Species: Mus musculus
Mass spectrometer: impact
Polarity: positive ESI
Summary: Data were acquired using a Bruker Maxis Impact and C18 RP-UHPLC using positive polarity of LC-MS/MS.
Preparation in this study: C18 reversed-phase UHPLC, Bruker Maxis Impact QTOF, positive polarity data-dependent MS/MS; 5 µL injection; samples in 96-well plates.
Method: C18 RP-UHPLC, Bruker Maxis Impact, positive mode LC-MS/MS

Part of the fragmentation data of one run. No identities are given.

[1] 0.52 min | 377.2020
{"ions": {"171.0742": 10000, "116.0686": 6108, "161.0900": 3467, "189.1212": 2791, "145.0947": 2734, "118.0843": 2153, "143.0793": 2134, "189.0845": 1443, "242.1108": 1401, "143.1154": 1050, "173.0897": 995, "155.0793": 836, "214.1166": 732, "98.0588": 644, "172.0769": 617, "127.0847": 555, "145.0587": 521, "216.1212": 388, "117.0698": 352, "112.0380": 299, "74.0602": 262, "162.0935": 261}}

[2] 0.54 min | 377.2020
{"ions": {"171.0743": 10000, "116.0688": 6626, "161.0898": 3425, "145.0954": 3003, "189.1213": 2542, "118.0845": 2454, "143.0792": 2450, "189.0857": 1595, "242.1098": 1583, "120.0787": 1195, "143.1153": 1053, "155.0790": 1011, "173.0900": 960, "172.0776": 792, "214.1157": 704, "98.0595": 695, "127.0847": 578, "216.1215": 550, "145.0583": 519, "117.0707": 468, "112.0375": 394, "162.0952": 317}}

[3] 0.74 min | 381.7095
{"ions": {"136.0735": 10000, "129.0998": 4531, "215.1365": 2551, "119.0479": 1388, "147.0416": 1316, "137.0761": 1061, "239.1463": 1023, "181.0934": 974, "110.0705": 810, "84.0792": 749, "297.1433": 696, "128.0824": 665, "84.0426": 582, "130.1068": 551, "252.0682": 529, "129.0636": 498, "101.0693": 479, "173.1280": 479, "211.1130": 418, "240.1350": 407, "118.0629": 388, "325.2172": 346}}

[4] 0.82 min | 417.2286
{"ions": {"136.0734": 10000, "129.1003": 2230, "169.1305": 1687, "239.1509": 1285, "286.1760": 1121, "147.0412": 960, "181.0938": 956, "240.1320": 775, "119.0456": 723, "292.1283": 699, "197.1258": 630, "91.0535": 494, "128.0803": 478, "189.1181": 402, "70.0652": 378, "137.0743": 362, "244.1655": 358, "268.1656": 358, "367.2108": 358, "331.1292": 330, "129.0626": 317}}

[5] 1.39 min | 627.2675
{"ions": {"624.0348": 10000, "120.0779": 1821, "249.1053": 1810, "625.0397": 1522, "276.1291": 1234, "542.0152": 1101, "623.0274": 1049, "165.1006": 795, "560.0146": 761, "148.0626": 709, "240.0941": 663, "257.1188": 623, "477.9834": 588, "474.1963": 559, "623.9544": 530, "129.0652": 507, "146.0890": 438, "621.2461": 438}}

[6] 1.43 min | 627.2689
{"ions": {"624.0352": 10000, "542.0115": 2257, "249.1063": 2112, "120.0784": 1707, "625.0342": 1321, "276.1338": 1106, "240.0945": 910, "363.1647": 879, "395.9709": 847, "217.0817": 765, "148.0597": 746, "479.9883": 663, "351.1244": 657, "101.0698": 651, "130.0460": 632, "346.1233": 620, "474.1821": 544, "129.0639": 537, "195.0730": 512, "213.0825": 493, "540.0079": 493}}

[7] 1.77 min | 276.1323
{"ions": {"188.0687": 10000, "146.0576": 7661, "144.0789": 1547, "159.0896": 1343, "189.0715": 952, "118.0637": 812, "170.0581": 724, "130.0636": 604, "132.0784": 591, "147.0608": 532, "205.0938": 506, "160.0733": 255, "99.0544": 249, "143.0706": 239, "119.0638": 212}}

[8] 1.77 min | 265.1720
{"ions": {"120.0789": 10000, "175.1154": 1877, "86.0942": 916, "103.0530": 752, "196.1406": 731, "121.0798": 594, "116.0694": 500, "130.0970": 500, "84.0441": 473, "156.1128": 473, "197.1319": 416}}

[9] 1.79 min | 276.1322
{"ions": {"188.0682": 10000, "146.0580": 6094, "144.0786": 1515, "159.0891": 1196, "132.0786": 1057, "189.0719": 973, "118.0628": 932, "170.0572": 825, "130.0619": 691, "142.0624": 467, "205.0948": 450, "143.0698": 353, "147.0603": 323}}

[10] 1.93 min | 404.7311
{"ions": {"120.0789": 10000, "129.0999": 4309, "226.1176": 1503, "84.0802": 1111, "103.0533": 930, "147.1112": 912, "121.0833": 909, "218.1472": 759, "207.1114": 617, "244.1253": 611, "331.1584": 551, "313.1430": 410, "209.0944": 400, "86.0951": 379, "162.0868": 361, "157.0573": 346, "129.0146": 274, "112.0769": 256, "101.1070": 250, "175.0658": 238}}

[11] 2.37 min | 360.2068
{"ions": {"136.0733": 10000, "129.1003": 3843, "169.0941": 2795, "183.1111": 2583, "119.0471": 2462, "141.1005": 1682, "240.1315": 1471, "209.1268": 1229, "155.1163": 1130, "84.0802": 1048, "200.1370": 940, "147.0408": 906, "201.1228": 845, "91.0560": 621, "181.1310": 612, "357.2124": 587, "137.0772": 573, "86.0949": 569, "207.1066": 556, "254.1513": 487, "110.0703": 461, "297.1927": 461}}

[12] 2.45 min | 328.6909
{"ions": {"244.1627": 10000, "147.1109": 3208, "104.0518": 2462, "86.0946": 2371, "70.0642": 2294, "175.0861": 2061, "130.0664": 1753, "245.1636": 1647, "130.0828": 1564, "129.1001": 1448, "127.0846": 1300, "157.1319": 1245, "240.1681": 1051, "226.1517": 1017, "84.0790": 812, "61.0106": 785, "126.0508": 754, "98.0557": 621, "203.0816": 533, "176.0896": 419, "167.1145": 416, "237.1511": 385}}

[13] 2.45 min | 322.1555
{"ions": {"120.0783": 10000, "129.0982": 1261, "147.1099": 1228, "84.0809": 872, "121.0814": 760, "103.0530": 673, "130.0837": 588, "262.1358": 558, "136.0727": 495, "226.1162": 480, "175.0696": 428, "120.0536": 359, "162.0915": 305, "130.1044": 302, "131.0831": 296, "209.0888": 247, "157.0572": 244, "182.0670": 244, "115.0477": 232, "207.1089": 232}}

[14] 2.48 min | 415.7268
{"ions": {"400.2273": 10000, "233.1251": 4912, "143.1150": 4021, "383.2009": 3423, "175.1161": 3381, "136.0727": 2318, "226.1156": 2052, "401.2303": 2017, "286.1470": 1797, "261.1204": 975, "366.1738": 931, "70.0646": 920, "303.1739": 900, "269.1220": 838, "268.1374": 798, "234.1286": 757, "384.2054": 695, "198.1201": 671, "115.0843": 645, "158.0890": 551, "171.1097": 546, "243.1417": 543}}

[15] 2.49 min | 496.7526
{"ions": {"269.1466": 10000, "188.0887": 6763, "400.2279": 5654, "383.2006": 5000, "233.1263": 3694, "221.1252": 3567, "198.1105": 3503, "175.1165": 2944, "251.1359": 2317, "170.0774": 2206, "330.6745": 1886, "261.1192": 1759, "226.1136": 1753, "152.0686": 1580, "287.1553": 1571, "154.0835": 1394, "270.1491": 1356, "401.2307": 1313, "366.1725": 1243, "216.1189": 1100, "384.2069": 1098, "206.0991": 1060}}

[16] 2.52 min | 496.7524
{"ions": {"221.1252": 10000, "269.1461": 9502, "383.2002": 6387, "188.0885": 6250, "400.2281": 6011, "251.1353": 4224, "233.1260": 4153, "198.1109": 3909, "175.1156": 3298, "152.0687": 2162, "170.0783": 2013, "226.1148": 1946, "287.1532": 1871, "286.1472": 1688, "330.6742": 1672, "384.2032": 1492, "261.1205": 1331, "270.1477": 1317, "122.0569": 1301, "366.1719": 1276, "206.1003": 1185, "136.0732": 1147}}

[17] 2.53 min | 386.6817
{"ions": {"227.1102": 10000, "136.0726": 7026, "244.1372": 5493, "379.2059": 2445, "165.0509": 1765, "209.1000": 1138, "228.1132": 1095, "123.0414": 1016, "70.0645": 950, "119.0462": 914, "185.0927": 859, "157.0952": 795, "182.0780": 724, "245.1409": 617, "147.0402": 616, "115.0841": 601, "137.0755": 542, "380.2090": 487, "112.0834": 401, "275.1472": 388, "202.1141": 386, "138.0640": 376}}

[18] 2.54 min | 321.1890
{"ions": {"110.0687": 10000, "84.0787": 4363, "175.1150": 2668, "86.0947": 2137, "166.0576": 1938, "263.1335": 1818, "70.0658": 1700, "129.0992": 1609, "84.0434": 1389, "251.1465": 1337, "235.1175": 1332, "288.1985": 1298, "178.1322": 1161, "120.0788": 1118, "158.0896": 1050, "197.1622": 1016, "176.1161": 1011, "234.1199": 967, "111.0726": 914, "223.1502": 904, "181.0571": 889, "233.1341": 816}}

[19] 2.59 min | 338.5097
{"ions": {"110.0686": 10000, "244.1627": 3992, "129.0990": 2549, "147.1097": 2000, "120.0775": 1664, "130.0828": 1520, "70.0642": 1420, "266.1548": 1381, "84.0790": 1281, "217.1291": 999, "155.0889": 788, "226.1435": 754, "248.1465": 732, "139.1213": 677, "231.1197": 639, "111.0704": 632, "167.1129": 632, "203.1122": 621, "249.1286": 616, "96.0788": 536, "240.1317": 511, "245.1638": 480}}

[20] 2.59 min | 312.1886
{"ions": {"129.0985": 10000, "136.0728": 8066, "84.0792": 5649, "165.0512": 4004, "86.0943": 2262, "173.1251": 1920, "123.0407": 1852, "119.0473": 1741, "91.0520": 1561, "137.0753": 1161, "151.0818": 1069, "230.1454": 935, "212.1340": 787, "279.2065": 778, "130.0989": 751, "182.0768": 723, "183.1465": 691, "138.1266": 682, "147.0423": 635, "301.2159": 562, "140.1031": 557, "167.1125": 539}}

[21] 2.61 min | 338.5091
{"ions": {"110.0686": 10000, "244.1610": 4270, "147.1089": 2905, "129.0992": 2805, "70.0638": 2192, "130.0830": 2009, "84.0788": 1627, "120.0770": 1548, "266.1577": 1146, "170.0572": 1116, "155.0898": 1060, "217.1300": 1033, "132.0783": 958, "159.0876": 761, "184.1050": 685, "240.1239": 610, "313.1823": 544, "111.0716": 540, "139.1200": 520, "226.1241": 513, "226.1505": 493, "167.1143": 487}}

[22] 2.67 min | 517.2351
{"ions": {"242.1089": 10000, "188.0655": 7920, "205.0919": 7417, "224.0973": 7246, "313.1461": 6313, "285.1505": 5283, "517.2349": 5068, "157.0935": 4993, "159.0888": 3132, "276.1297": 3008, "145.0569": 2893, "185.0892": 2585, "167.0770": 2561, "216.0931": 1812, "314.1483": 1578, "286.1524": 1504, "206.0960": 1206, "225.1009": 1201, "171.0702": 1042, "189.0684": 1042, "146.0565": 988, "331.1544": 968}}

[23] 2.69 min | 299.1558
{"ions": {"120.0775": 10000, "103.0514": 1707, "287.1453": 1696, "121.0807": 929, "112.0838": 800, "157.1044": 624, "70.0642": 512, "228.0971": 438, "185.0988": 421, "84.0427": 388, "245.1235": 378, "166.0827": 362, "140.0783": 334, "115.0834": 333, "286.1459": 280, "98.0576": 271, "288.1486": 268}}

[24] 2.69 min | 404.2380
{"ions": {"129.0986": 10000, "372.2189": 6206, "258.1405": 5073, "226.1143": 4353, "216.1295": 3906, "198.1192": 3486, "216.0924": 3428, "257.1555": 3398, "105.0629": 2734, "115.0835": 2203, "84.0787": 2080, "169.1297": 2079, "70.0644": 1886, "275.1664": 1835, "337.1822": 1718, "303.1244": 1132, "373.2226": 1096, "130.0842": 1077, "147.1085": 981, "297.1867": 956, "181.0567": 945, "86.0948": 870}}

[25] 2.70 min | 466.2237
{"ions": {"143.1139": 10000, "262.0657": 3621, "216.0607": 3279, "171.1089": 3132, "237.0818": 2849, "136.0722": 2629, "279.0923": 2234, "86.0943": 1920, "182.0763": 1879, "165.0505": 1576, "296.1188": 1179, "286.1342": 1172, "144.1170": 927, "87.0535": 906, "250.1136": 904, "191.0779": 884, "263.0685": 594, "233.0873": 583, "251.0988": 573, "285.1503": 545, "217.0641": 544, "261.0811": 517}}

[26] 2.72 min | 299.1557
{"ions": {"120.0773": 10000, "103.0509": 1859, "287.1453": 1359, "112.0836": 856, "121.0813": 844, "157.1039": 582, "166.0822": 486, "228.0970": 456, "70.0643": 455, "245.1235": 453, "84.0426": 439, "115.0833": 430, "185.0987": 401, "140.0766": 356, "98.0571": 313, "288.1496": 279, "286.1461": 273, "93.0665": 240, "231.1084": 234}}

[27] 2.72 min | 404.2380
{"ions": {"129.0983": 10000, "372.2190": 5195, "216.1301": 4502, "258.1387": 3804, "257.1554": 3342, "226.1137": 3108, "216.0935": 2859, "105.0622": 2683, "130.0821": 2366, "84.0788": 2296, "198.1200": 2286, "70.0641": 2238, "115.0839": 1653, "275.1665": 1489, "169.1302": 1385, "240.1293": 1274, "86.0934": 1241, "303.1253": 1111, "147.1082": 1049, "259.1436": 1046, "337.1821": 941, "181.0579": 928}}

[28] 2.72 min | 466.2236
{"ions": {"143.1141": 10000, "262.0642": 4053, "136.0716": 3347, "237.0824": 3347, "171.1080": 2896, "216.0609": 2878, "86.0946": 2412, "279.0887": 2367, "182.0758": 1631, "165.0503": 1467, "191.0774": 1122, "144.1175": 1072, "250.1125": 955, "87.0518": 884, "296.1184": 818, "286.1338": 777, "280.0954": 762, "217.0642": 716, "198.0462": 696, "233.0867": 676, "226.1140": 615, "198.1109": 604}}

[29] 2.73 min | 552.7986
{"ions": {"550.3284": 10000, "372.2193": 4453, "239.1452": 3381, "263.1699": 2458, "437.2437": 1901, "480.2387": 1837, "226.1139": 1780, "169.1291": 1555, "434.2334": 1487, "429.7491": 1422, "291.1644": 1356, "216.1181": 1300, "136.0714": 1204, "197.1236": 1168, "321.1737": 1108, "295.1603": 1096, "430.2521": 1042, "373.2202": 964, "256.1714": 948, "450.2276": 941, "293.1813": 913, "311.1924": 905}}

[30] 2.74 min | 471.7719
{"ions": {"372.2180": 10000, "216.1181": 6968, "311.1903": 5210, "212.1234": 5132, "226.1134": 4944, "169.1294": 3904, "198.1129": 3301, "258.1397": 3052, "263.1699": 2805, "230.1332": 2717, "337.1813": 2292, "373.2203": 2200, "339.1853": 2059, "275.1660": 1960, "291.1638": 1737, "257.1555": 1698, "197.1233": 1660, "129.0988": 1608, "115.0832": 1525, "321.1754": 1525, "293.1793": 1444, "180.0976": 1438}}
